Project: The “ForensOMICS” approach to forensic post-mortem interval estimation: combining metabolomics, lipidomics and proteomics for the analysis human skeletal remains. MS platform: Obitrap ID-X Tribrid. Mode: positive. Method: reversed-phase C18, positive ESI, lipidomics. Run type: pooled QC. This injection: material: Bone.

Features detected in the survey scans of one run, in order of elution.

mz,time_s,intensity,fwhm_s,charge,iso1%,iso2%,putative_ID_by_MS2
716.621,517,4.0e6,10,1,42,-,C45H82NO5+
904.695,517,3.5e6,7,-,-,-,
1168.852,517,3.3e6,3,1,66,-,
816.642,517,3.3e6,19,-,-,-,
925.712,517,2.8e6,19,1,57,-,
879.746,517,2.5e6,9,1,59,-,
949.791,518,8.9e6,22,-,-,-,
953.743,518,3.1e6,26,1,83,-,
838.678,520,6.7e6,8,1,46,-,
976.818,520,5.0e6,20,1,62,-,
535.402,520,4.0e6,18,-,-,-,
512.417,520,3.0e6,21,1,22,-,
821.572,520,3.0e6,12,-,-,-,
600.470,520,2.5e6,17,-,-,-,
948.787,521,1.6e7,22,-,-,-,
922.771,521,1.5e7,15,-,-,-,
806.652,521,9.4e6,5,1,54,-,C48H88NO8+
896.755,521,8.1e6,6,1,56,19,
773.655,521,7.6e6,5,1,44,11,
968.813,521,6.6e6,8,-,-,-,
941.786,521,6.2e6,8,1,33,-,
614.485,521,5.0e6,19,-,-,-,
778.048,521,4.7e6,16,1,21,-,
864.694,521,4.5e6,6,1,50,-,
764.641,521,4.4e6,6,1,47,-,
834.684,521,3.7e6,6,1,45,-,
866.708,521,3.7e6,9,1,48,-,
556.443,521,2.8e6,9,-,-,-,
940.782,523,9.5e6,9,-,-,-,
923.775,523,9.1e6,16,1,76,-,
969.817,523,4.5e6,9,-,-,-,
1008.742,523,2.9e6,8,-,-,-,
945.743,523,2.8e6,8,-,-,-,
894.740,523,4.3e6,14,-,-,-,
994.829,523,3.2e6,11,1,71,25,
905.698,523,2.5e6,9,-,-,-,
951.728,523,2.4e6,19,-,-,-,
946.772,526,9.3e6,24,1,62,-,
796.667,526,6.5e6,5,1,48,-,
974.803,526,6.4e6,15,1,65,-,
726.589,526,6.3e6,4,1,53,40,
992.746,526,5.3e6,5,1,61,-,
936.750,526,4.5e6,15,1,75,-,
658.512,526,4.4e6,19,-,-,-,
824.698,526,4.2e6,6,1,45,-,
962.767,526,4.1e6,21,1,51,-,
778.657,526,3.9e6,9,1,53,-,
978.832,526,3.5e6,6,1,55,-,
895.743,526,3.5e6,16,-,-,-,
750.626,526,3.4e6,8,1,49,-,
836.590,526,3.4e6,7,-,-,-,
1081.803,526,3.4e6,5,-,-,-,
1125.829,526,3.1e6,6,-,-,-,
902.129,526,2.9e6,16,1,21,-,
880.616,526,2.4e6,5,-,-,-,
920.690,526,2.4e6,8,-,-,-,
754.620,528,4.0e6,5,1,49,-,
752.605,528,3.6e6,5,1,49,-,
820.667,529,4.6e6,4,1,50,-,
952.816,529,4.5e6,13,1,42,-,
918.740,529,4.0e6,9,-,-,-,
766.656,533,8.9e6,11,1,52,14,
738.626,535,1.0e7,10,1,51,29,
565.521,535,2.8e7,5,1,39,8,C36H69O4+
610.579,535,1.2e7,5,1,42,10,
587.503,535,5.4e6,5,1,42,-,
539.505,535,3.8e6,5,1,37,-,C34H67O4+
582.547,535,3.8e6,6,1,38,-,
547.510,535,2.5e6,5,1,42,-,
764.642,537,1.6e7,10,1,52,-,
792.672,537,1.1e7,11,1,49,14,
822.683,537,5.5e6,8,1,51,-,
850.713,537,4.7e6,16,1,46,-,
780.636,537,2.6e6,5,1,59,-,
769.596,537,2.5e6,11,1,58,21,
813.686,538,1.2e8,5,1,53,15,C47H93N2O6P [M+H]+
848.698,538,5.7e6,9,1,68,-,
820.667,538,3.5e6,4,1,67,-,
919.743,538,2.7e6,10,-,-,-,
835.668,538,5.6e6,5,1,49,16,
758.223,540,1.0e7,5,1,64,55,
876.729,541,4.9e6,15,1,53,-,
1036.774,541,4.6e6,4,1,58,-,
1124.826,541,4.1e6,11,-,-,-,
944.756,541,3.6e6,10,1,68,-,
874.714,541,3.3e6,16,-,-,-,
846.683,541,2.6e6,6,1,50,-,
1140.821,541,2.4e6,7,-,-,-,
787.670,541,7.2e7,5,1,51,14,
790.657,542,8.5e6,7,1,61,-,
818.688,542,6.5e6,6,1,54,16,
770.651,542,4.1e6,4,1,59,22,
809.653,542,3.0e6,5,1,51,-,
903.747,542,2.5e6,15,-,-,-,
756.636,542,5.5e6,5,1,57,15,
768.636,542,5.0e6,6,1,46,-,
796.666,545,4.2e6,13,1,51,-,
782.652,545,3.8e7,5,1,49,17,
794.652,545,6.1e6,6,1,58,-,C47H84O8 [M+NH4]+
811.686,545,5.7e6,5,1,29,-,
788.610,545,2.9e6,6,1,38,-,
940.781,548,6.1e6,19,1,56,20,
902.745,548,5.0e6,14,-,-,-,
898.770,548,3.0e6,6,1,56,-,
577.520,548,2.8e6,6,1,46,-,
617.513,549,3.2e6,6,1,43,-,
924.787,549,2.2e7,7,1,57,22,
929.744,549,6.7e6,7,1,45,11,
612.558,550,7.1e6,5,1,45,9,
548.505,550,3.0e6,5,-,-,-,
754.657,550,7.2e6,5,1,48,10,
603.536,551,4.4e6,6,1,38,-,C39H71O4+
638.573,552,2.5e7,5,1,44,10,DG 36:2; C39H72O5 [M+NH4]+
780.673,552,7.0e6,7,1,56,-,C47H90NO7+
787.607,552,4.5e6,5,-,-,-,
643.529,552,4.5e6,6,1,48,13,
840.693,552,2.8e6,5,1,52,-,
956.764,552,2.6e6,13,1,33,-,
808.668,553,3.3e7,6,1,59,-,
836.698,553,8.7e6,6,1,50,-,
815.700,553,4.6e6,5,1,48,-,SM 42:1;O2; C47H95N2O6P [M+H]+
813.623,553,4.0e6,5,1,51,16,
922.772,555,1.0e7,19,1,63,-,
966.797,555,7.3e6,19,1,51,-,
938.765,555,4.8e6,17,-,-,-,
894.740,555,3.0e6,17,-,-,-,
972.787,555,3.0e6,16,1,65,-,
868.724,555,2.9e6,11,-,-,-,
896.755,555,2.5e6,18,1,75,-,
789.686,555,3.2e6,5,1,57,-,C45H93N2O6P [M+H]+
953.820,557,3.0e6,16,-,-,-,
950.803,558,1.7e7,15,1,61,-,
964.782,558,5.0e6,20,1,69,-,
955.760,558,4.7e6,15,-,-,-,
978.834,558,4.0e6,13,1,69,17,
752.641,558,3.9e6,11,1,50,-,
939.769,558,3.5e6,20,-,-,-,
594.583,559,5.0e6,5,1,37,-,
801.686,561,1.3e7,6,1,52,15,
646.615,561,8.2e6,5,1,45,13,Cer 42:3;O2; C42H79NO3 [M+H]+
620.599,563,3.9e6,6,1,46,12,
778.657,565,3.9e6,10,1,71,-,
740.642,565,4.4e6,9,1,62,21,
824.699,565,3.7e6,10,1,51,-,
806.688,565,3.3e6,10,1,60,-,
850.714,568,8.5e6,13,1,64,-,
818.689,569,2.8e6,16,-,-,-,
832.242,570,1.0e7,4,1,80,66,
766.657,571,3.0e7,9,1,51,17,
794.687,571,2.0e7,10,1,53,15,
878.744,571,9.6e6,16,1,56,-,
771.613,571,5.2e6,9,1,78,27,
808.703,571,2.6e6,14,1,63,-,
798.632,571,2.4e6,8,1,28,-,
792.673,572,2.5e7,9,1,53,-,
820.704,573,1.6e7,9,1,56,19,C50H94NO7+
876.730,573,1.5e7,11,1,57,-,C53H98NO8+
797.628,573,4.0e6,9,-,-,-,
881.685,573,2.9e6,11,1,53,-,
938.803,573,2.6e6,11,-,-,-,
834.719,575,4.3e6,17,-,-,-,
907.701,575,2.9e6,12,-,-,-,
904.760,578,1.8e7,14,1,57,-,
903.749,578,1.0e7,11,-,-,-,
1168.852,578,3.6e6,14,1,65,-,
1081.804,578,3.1e6,9,-,-,-,
1125.829,578,2.9e6,13,-,-,-,
1096.795,578,2.5e6,9,-,-,-,
815.701,579,8.3e7,6,1,55,15,C47H95N2O6P [M+H]+
837.683,579,4.0e6,5,1,59,-,
930.776,580,2.2e7,11,1,53,-,
902.746,580,1.8e7,11,-,-,-,C55H96O8 [M+NH4]+
928.761,580,1.7e7,10,1,71,-,
932.791,580,1.7e7,12,-,-,-,C57H106NO8+
956.792,580,1.0e7,8,1,59,-,
958.806,580,8.1e6,8,1,67,-,
810.683,580,6.2e6,4,-,-,-,
860.734,580,6.0e6,18,1,67,-,
909.716,580,4.3e6,16,-,-,-,
964.819,580,4.2e6,12,1,71,-,
935.730,580,3.2e6,12,-,-,-,
990.835,580,2.9e6,8,1,74,-,
992.849,580,2.8e6,11,1,66,-,
952.817,582,5.0e6,8,1,59,22,
811.687,582,3.5e6,4,-,-,-,
933.716,582,2.8e6,11,1,67,-,
832.704,586,2.6e6,9,-,-,-,
913.768,589,2.7e6,16,-,-,-,
886.750,591,5.8e6,17,1,62,-,C55H96O7 [M+NH4]+
912.765,591,4.6e6,15,-,-,-,
726.641,591,3.3e6,5,1,55,-,
698.610,591,3.0e6,4,1,47,-,C45H80NO4+
940.795,591,2.7e6,9,1,68,26,
858.719,591,2.6e6,10,1,68,-,
630.620,593,1.0e7,6,1,46,-,C42H80NO2+
670.613,593,6.1e6,5,1,46,12,
632.634,593,3.7e6,6,1,38,12,
648.630,594,3.6e7,5,1,45,12,Cer 42:2;O2; C42H81NO3 [M+H]+
906.261,594,7.2e6,5,-,-,-,
907.261,594,6.8e6,5,1,81,54,
